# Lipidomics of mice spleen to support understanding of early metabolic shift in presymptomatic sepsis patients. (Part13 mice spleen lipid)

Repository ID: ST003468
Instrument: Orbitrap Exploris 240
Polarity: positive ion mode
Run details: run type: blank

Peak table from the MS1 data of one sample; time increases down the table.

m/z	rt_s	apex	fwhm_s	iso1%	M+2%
607.960	1122	7.8e4	24	-	-
953.042	1122	7.0e4	6	-	-
819.595	1122	6.2e4	7	-	-
469.296	1122	6.0e4	23	-	-
865.630	1122	4.8e4	5	-	-
832.607	1123	9.0e4	68	71	-
219.174	1123	8.5e4	245	-	-
844.616	1123	4.8e4	7	-	-
570.423	1124	5.2e4	7	-	-
799.589	1124	6.6e4	3	-	-
614.410	1124	6.4e4	32	-	-
795.583	1124	5.7e4	5	-	-
304.896	1124	4.7e4	5	-	-
371.163	1125	1.0e5	194	-	-
775.564	1125	7.2e4	24	-	-
914.679	1125	6.5e4	26	-	-
955.707	1126	9.0e4	9	79	-
767.563	1126	8.0e4	11	-	-
571.429	1126	6.1e4	9	-	-
837.622	1126	5.9e4	7	-	-
786.908	1126	5.9e4	5	-	-
535.335	1126	5.9e4	6	-	-
300.202	1126	5.2e4	11	-	-
933.694	1126	7.8e4	12	-	-
848.627	1126	7.3e4	20	-	-
784.575	1126	6.6e4	11	-	-
387.215	1126	5.6e4	20	-	-
953.376	1126	5.4e4	5	-	-
691.506	1126	5.1e4	6	-	-
797.929	1127	1.0e5	19	-	-
808.593	1127	8.8e4	10	-	-
623.804	1127	7.9e4	44	-	-
279.159	1127	6.7e4	273	-	-
769.564	1127	6.5e4	12	-	-
770.229	1127	6.0e4	6	-	-
815.597	1127	5.7e4	5	-	-
642.479	1128	8.3e4	247	-	-
672.491	1128	8.1e4	30	-	-
738.042	1128	7.5e4	6	-	-
719.537	1128	7.0e4	11	-	-
